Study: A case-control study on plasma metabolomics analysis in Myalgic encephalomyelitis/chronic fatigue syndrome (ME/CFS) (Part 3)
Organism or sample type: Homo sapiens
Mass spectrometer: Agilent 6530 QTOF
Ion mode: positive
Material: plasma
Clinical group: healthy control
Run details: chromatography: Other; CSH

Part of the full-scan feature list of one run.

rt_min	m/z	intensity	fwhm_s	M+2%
10.14	300.149	6.8e3	15	-
10.14	961.700	5.2e3	7	-
10.14	895.708	4.9e3	6	-
10.14	993.641	4.2e3	6	-
10.14	939.795	3.9e3	4	-
10.14	1043.907	2.6e3	4	-
10.14	205.186	2.5e3	9	-
10.14	281.162	2.5e3	4	-
10.14	995.640	3.4e3	5	-
10.14	762.706	2.3e3	4	-
10.15	698.582	3.3e3	4	-
10.15	1053.603	3.2e3	6	64
10.16	1051.598	3.4e3	7	-
10.16	719.641	3.3e3	6	-
10.16	239.145	2.5e3	6	-
10.16	1000.822	2.5e3	7	-
10.17	782.721	1.0e4	9	-
10.17	1041.935	6.7e3	6	46
10.17	936.787	5.9e3	2	46
10.17	230.140	4.3e3	6	-
10.17	393.291	3.8e3	9	-
10.17	664.459	3.8e3	10	-
10.17	1044.910	2.6e3	7	-
10.17	465.373	2.4e3	9	-
10.18	1368.155	8.0e3	6	62
10.18	305.247	6.3e3	3	-
10.18	753.535	4.6e3	6	49
10.18	920.730	4.2e3	5	-
10.18	962.703	3.6e3	7	-
10.18	150.026	3.3e3	8	-
10.19	711.548	5.7e3	7	-
10.19	747.685	5.0e3	9	-
10.19	939.809	5.0e3	6	-
10.19	228.205	3.4e3	3	-
10.19	238.209	2.4e3	2	-
10.19	281.164	3.6e3	3	-
10.19	350.252	3.5e3	6	-
10.19	178.119	2.7e3	3	-
10.21	716.633	1.1e4	5	-
10.21	480.394	8.8e3	33	-
